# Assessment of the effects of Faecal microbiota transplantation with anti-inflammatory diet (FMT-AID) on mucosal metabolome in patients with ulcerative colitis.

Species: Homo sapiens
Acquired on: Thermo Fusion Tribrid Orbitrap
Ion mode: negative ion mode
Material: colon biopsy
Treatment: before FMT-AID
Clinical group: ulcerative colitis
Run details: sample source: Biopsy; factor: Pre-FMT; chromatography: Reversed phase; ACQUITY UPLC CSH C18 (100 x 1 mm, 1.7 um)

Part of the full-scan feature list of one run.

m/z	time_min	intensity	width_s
151.022	2.23	1.8e4	18
291.035	2.23	1.6e4	16
277.937	2.23	1.4e4	16
115.017	2.23	1.2e4	25
233.947	2.23	1.0e4	14
115.007	2.23	8.4e3	12
280.069	2.26	7.9e4	28
250.952	2.26	5.0e4	16
302.051	2.26	4.2e4	11
289.019	2.26	3.8e4	16
267.037	2.26	3.3e4	16
325.042	2.26	2.4e4	9
269.053	2.26	2.3e4	16
204.034	2.26	2.0e4	25
312.949	2.26	1.7e4	25
270.985	2.26	1.5e4	14
197.032	2.26	1.0e4	66
334.016	2.26	9.8e3	16
391.900	2.26	9.2e3	25
98.964	2.26	8.8e3	115
152.023	2.29	6.5e4	14
280.984	2.29	3.7e4	16
303.060	2.29	3.5e4	12
249.003	2.29	3.2e4	16
108.020	2.29	2.5e4	12
236.004	2.29	2.2e4	16
270.976	2.29	2.1e4	18
287.001	2.29	2.0e4	16
208.985	2.29	1.3e4	20
395.096	2.32	1.1e5	23
151.047	2.32	2.3e4	16
151.007	2.32	2.2e4	12
248.994	2.32	1.4e4	16
309.109	2.38	9.1e3	23
175.025	2.41	1.1e5	12
146.966	2.41	4.1e4	36
418.097	2.41	2.9e4	60
360.153	2.41	2.8e4	21
129.976	2.41	2.7e4	64
289.057	2.41	2.0e4	41
247.963	2.41	2.0e4	21
243.054	2.41	1.6e4	27
148.007	2.41	1.5e4	23
300.026	2.41	1.4e4	14
448.077	2.41	1.0e4	37
300.016	2.41	7.9e3	7
199.098	2.41	7.6e3	62
383.123	2.44	5.3e4	11
310.025	2.44	4.2e4	14
91.001	2.44	3.1e4	14
191.946	2.44	2.4e4	53
378.012	2.44	1.6e4	12
157.014	2.44	1.4e4	14
370.996	2.44	1.3e4	28
384.099	2.44	1.3e4	46
384.029	2.44	1.1e4	7
238.025	2.44	1.0e4	9
295.094	2.44	9.3e3	11
231.020	2.44	9.0e3	21
412.061	2.44	8.7e3	21
316.041	2.47	4.3e4	14
171.027	2.47	4.1e4	18
91.013	2.47	3.8e4	18
90.994	2.47	3.4e4	14
289.121	2.47	2.5e4	20
243.103	2.47	2.1e4	23
232.998	2.47	1.7e4	14
324.989	2.47	1.6e4	12
456.084	2.47	1.6e4	18
307.055	2.47	1.5e4	21
523.053	2.47	1.4e4	11
347.110	2.50	2.5e4	20
424.136	2.50	2.4e4	12
392.077	2.50	1.0e4	20
352.114	2.50	9.4e3	41
166.014	2.53	9.9e4	99
88.040	2.53	7.2e4	18
198.038	2.53	4.8e4	18
243.070	2.53	2.4e4	21
260.009	2.53	1.5e4	18
234.002	2.53	9.8e3	50
347.027	2.53	8.8e3	9
175.061	2.53	7.8e3	34
182.046	2.53	7.7e3	23
319.078	2.56	1.2e5	21
244.060	2.56	3.8e4	18
304.041	2.56	3.4e4	27
373.020	2.56	2.3e4	21
342.987	2.56	2.1e4	25
289.076	2.56	2.0e4	27
325.044	2.56	1.9e4	21
333.032	2.56	1.7e4	18
361.998	2.56	1.6e4	25
594.179	2.56	1.3e4	21
299.135	2.56	1.2e4	14
326.972	2.56	1.1e4	44
335.073	2.56	9.0e3	9
327.024	2.56	8.9e3	27
377.956	2.56	8.9e3	18
306.068	2.56	8.8e3	14
350.995	2.56	8.5e3	14
363.012	2.56	8.3e3	20
409.027	2.56	7.9e3	14
385.990	2.56	7.5e3	11
379.037	2.59	1.2e5	16
357.055	2.59	1.1e5	20
387.985	2.59	1.1e5	23
130.087	2.59	5.7e4	66
473.074	2.59	5.3e4	14
110.025	2.59	3.7e4	25
331.078	2.59	2.9e4	21
455.972	2.59	2.3e4	23
333.058	2.59	1.9e4	20
540.044	2.59	1.7e4	11
437.967	2.59	1.5e4	30
349.089	2.59	1.3e4	25
260.045	2.59	1.3e4	34
72.267	2.59	1.1e4	20
359.004	2.59	1.1e4	20
275.052	2.59	9.9e3	9
419.026	2.59	9.0e3	23
301.021	2.59	9.0e3	23
268.063	2.59	8.8e3	14
328.033	2.59	7.5e3	12
289.058	2.62	4.7e4	20
173.538	2.62	3.7e4	16
243.055	2.62	3.5e4	18
200.056	2.62	3.4e4	23
290.065	2.62	3.3e4	21
269.059	2.62	2.9e4	21
289.014	2.62	2.6e4	21
243.021	2.62	2.4e4	20
278.018	2.62	1.9e4	48
289.080	2.62	1.8e4	23
140.035	2.62	1.7e4	313
243.072	2.62	1.5e4	16
284.026	2.62	1.3e4	44
146.923	2.62	1.2e4	43
541.061	2.62	1.1e4	18
280.014	2.62	9.1e3	23
441.008	2.62	8.6e3	9
363.107	2.62	7.3e3	20
289.083	2.62	7.2e3	14
275.010	2.65	5.8e4	32
321.015	2.65	5.0e4	30
406.105	2.65	2.3e4	23
276.018	2.65	2.2e4	30
289.124	2.65	2.0e4	18
243.106	2.65	1.7e4	18
273.073	2.65	1.6e4	23
360.099	2.65	1.2e4	25
304.050	2.65	8.8e3	18
123.946	2.65	8.7e3	64
112.004	2.65	7.3e3	48
184.986	2.68	5.1e4	140
389.003	2.68	1.6e4	28
370.998	2.68	1.2e4	16
324.993	2.68	1.2e4	11
342.997	2.68	8.4e3	23
280.989	2.68	7.9e3	18
88.988	2.71	8.7e4	106
312.095	2.71	6.8e4	39
91.006	2.71	3.2e4	12
189.021	2.71	1.2e4	112
110.976	2.71	7.2e3	20
123.028	2.71	7.2e3	82
164.957	2.74	4.4e4	115
166.924	2.74	9.9e3	87
167.018	2.74	8.2e3	50
389.069	2.74	8.0e3	28
422.088	2.77	2.7e4	39
186.929	2.77	2.4e4	89
511.143	2.77	1.6e4	14
226.928	2.77	1.4e4	69
232.945	2.77	1.2e4	99
180.912	2.77	1.2e4	83
118.998	2.77	1.1e4	105
162.934	2.77	1.0e4	71
150.026	2.77	8.2e3	25
105.017	2.80	3.3e4	46
91.013	2.80	3.2e4	7
157.901	2.80	3.1e4	57
186.904	2.80	2.0e4	23
174.023	2.80	1.4e4	23
369.022	2.80	1.3e4	76
336.060	2.80	1.2e4	30
142.914	2.80	1.0e4	23
254.917	2.80	9.7e3	30
446.906	2.80	8.9e3	20
359.853	2.80	7.7e3	21
164.947	2.83	7.4e4	110
90.994	2.83	4.5e4	28
283.903	2.83	1.7e4	35
261.851	2.83	1.6e4	69
89.015	2.83	1.5e4	30
241.892	2.83	1.5e4	43
204.967	2.83	1.4e4	114
258.916	2.83	1.3e4	44
291.865	2.83	1.3e4	67
196.985	2.83	1.2e4	43
291.884	2.83	1.1e4	32
235.945	2.83	1.0e4	12
161.894	2.83	9.3e3	57
302.066	2.83	9.0e3	20
145.087	2.83	8.8e3	112
322.887	2.83	8.0e3	18
206.968	2.83	7.3e3	21
198.936	2.86	5.6e4	110
72.993	2.86	5.3e4	131
204.942	2.86	3.1e4	74
146.938	2.86	2.8e4	80
146.923	2.86	2.6e4	34
173.007	2.86	2.5e4	80
248.900	2.86	1.9e4	37
281.950	2.86	1.7e4	18
160.893	2.86	1.3e4	261
325.066	2.86	1.2e4	27
155.874	2.86	1.0e4	20
369.861	2.86	9.2e3	27
225.113	2.86	7.3e3	80
139.004	2.86	7.3e3	35
248.910	2.86	7.3e3	27
303.084	2.88	9.7e4	27
241.883	2.88	3.1e4	74
142.996	2.88	2.7e4	110
285.073	2.88	1.9e4	23
162.893	2.88	1.9e4	117
242.011	2.88	1.6e4	16
352.854	2.88	1.5e4	71
205.933	2.88	1.4e4	90
170.941	2.88	1.0e4	50
309.870	2.88	9.9e3	62
102.933	2.88	9.0e3	20
251.938	2.88	8.9e3	73
158.893	2.88	8.9e3	35
490.818	2.88	7.2e3	30
143.933	2.91	9.8e3	34
375.878	2.91	9.7e3	27
73.970	2.91	9.6e3	194
126.905	2.91	8.5e3	28
164.895	2.91	8.2e3	50
234.977	2.91	7.6e3	46
368.999	2.94	6.8e4	164
190.928	2.94	6.0e4	83
171.027	2.94	6.0e4	14
146.966	2.94	5.7e4	20
226.918	2.94	4.0e4	103
104.021	2.94	1.5e4	39
208.934	2.94	1.2e4	35
248.919	2.94	9.9e3	62
237.930	2.94	9.2e3	92
300.986	2.94	8.8e3	11
425.997	2.94	8.7e3	18
356.831	2.94	8.0e3	16
440.889	2.94	7.3e3	20
232.998	2.97	2.0e4	14
179.936	2.97	1.8e4	80
247.963	2.97	1.7e4	12
89.033	2.97	1.4e4	39
284.991	2.97	1.2e4	80
383.085	2.97	1.1e4	14
325.862	2.97	9.0e3	23
185.963	2.97	7.8e3	9
100.004	2.97	7.7e3	90
112.988	2.97	7.1e3	32
98.956	3.00	4.6e4	154
205.936	3.00	1.8e4	103
318.077	3.00	1.3e4	20
153.019	3.00	1.3e4	131
371.121	3.00	1.2e4	12
418.060	3.00	1.0e4	27
189.932	3.00	1.0e4	105
172.061	3.00	9.3e3	78
177.021	3.00	8.6e3	50
158.014	3.00	8.4e3	55
119.947	3.00	8.2e3	14
232.915	3.00	7.8e3	32
232.935	3.00	7.6e3	27
225.017	3.00	7.3e3	12
158.941	3.03	1.8e4	80
216.034	3.03	1.2e4	12
412.043	3.03	9.0e3	28
232.029	3.06	1.8e4	11
267.067	3.06	1.8e4	11
414.043	3.06	1.3e4	89
237.092	3.06	1.2e4	12
99.045	3.06	1.1e4	130
203.936	3.06	8.7e3	23
187.889	3.06	7.5e3	37
422.942	3.06	7.5e3	20
173.539	3.09	3.9e4	9
157.087	3.09	7.4e3	43
257.078	3.12	1.8e4	18
732.044	3.12	1.4e4	20
667.065	3.12	1.2e4	18
649.092	3.15	6.3e4	20
238.913	3.15	2.8e4	44
267.065	3.15	2.3e4	20
671.074	3.15	2.1e4	18
67.905	3.18	7.7e4	18
664.057	3.18	6.8e4	21
655.109	3.18	6.8e4	21
91.013	3.18	3.7e4	23
451.121	3.18	3.1e4	55
361.091	3.18	2.2e4	18
67.906	3.18	2.0e4	18
677.091	3.18	1.9e4	30
711.071	3.18	1.7e4	25
338.067	3.18	1.6e4	16
68.016	3.18	1.5e4	16
190.072	3.18	1.2e4	18
70.347	3.18	1.0e4	16
378.081	3.18	8.4e3	9
96.961	3.18	8.2e3	27
267.087	3.18	7.2e3	11
207.015	3.21	8.9e4	114
173.538	3.21	6.4e4	11
306.077	3.21	4.3e4	18
709.111	3.21	2.5e4	18
611.169	3.21	1.5e4	16
637.601	3.21	1.2e4	12
125.035	3.21	9.0e3	114
610.981	3.21	7.5e3	11
328.090	3.24	4.4e4	28
90.994	3.24	4.1e4	25
267.026	3.24	2.1e4	23
267.123	3.24	1.5e4	18
415.004	3.24	1.2e4	23
366.999	3.27	2.7e4	18
194.906	3.27	2.5e4	41
313.079	3.27	2.4e4	23
617.108	3.27	1.8e4	57
343.090	3.27	1.5e4	27
199.072	3.27	1.2e4	21
327.029	3.27	1.0e4	12
166.059	3.27	9.3e3	169
365.041	3.30	9.0e4	25
411.996	3.30	8.4e4	25
397.032	3.30	8.1e4	27
350.072	3.30	4.9e4	30
365.051	3.30	4.5e4	27
326.057	3.30	3.6e4	25
387.023	3.30	2.5e4	28
218.067	3.30	2.5e4	18
599.098	3.30	2.4e4	57
465.019	3.30	2.4e4	28
550.165	3.30	2.4e4	16
325.032	3.30	2.2e4	30
318.061	3.30	1.8e4	34
357.105	3.30	1.8e4	25
479.984	3.30	1.7e4	28
406.992	3.30	1.1e4	25
66.768	3.30	1.0e4	23
194.013	3.30	9.3e3	80
188.888	3.30	8.4e3	71
625.124	3.30	7.8e3	14
202.072	3.30	7.4e3	43
177.021	3.30	7.4e3	21
268.071	3.33	8.3e4	21
403.049	3.33	7.1e4	30
385.010	3.33	4.5e4	23
557.136	3.33	3.4e4	12
267.082	3.33	2.9e4	12
461.979	3.33	1.8e4	25
345.080	3.33	1.5e4	23
231.099	3.33	1.0e4	14
427.007	3.33	8.5e3	28
352.051	3.33	7.5e3	23
267.060	3.33	7.4e3	11
380.061	3.33	7.3e3	25
404.179	3.36	6.8e4	18
89.015	3.36	1.5e4	98
155.035	3.36	9.1e3	50
173.538	3.39	7.9e4	7
264.137	3.39	4.3e4	14
267.084	3.39	1.3e4	14
187.889	3.39	7.9e3	20
91.013	3.42	3.9e4	30
146.923	3.42	2.1e4	14
88.012	3.42	1.0e4	138
547.120	3.42	9.9e3	32
376.086	3.42	9.7e3	69
320.073	3.42	7.7e3	25
422.942	3.42	7.2e3	23
219.078	3.45	5.3e4	12
305.018	3.45	4.7e4	76
127.015	3.45	3.2e4	387
228.997	3.45	2.0e4	108
260.916	3.45	1.4e4	74
160.939	3.45	1.0e4	110
102.933	3.45	9.6e3	9
490.817	3.45	7.4e3	27
360.971	3.48	4.0e4	80
418.030	3.48	3.0e4	32
410.032	3.48	3.0e4	30
383.114	3.48	2.9e4	11
418.980	3.48	2.6e4	37
184.916	3.48	2.5e4	112
365.884	3.48	2.1e4	71
419.988	3.48	1.9e4	37
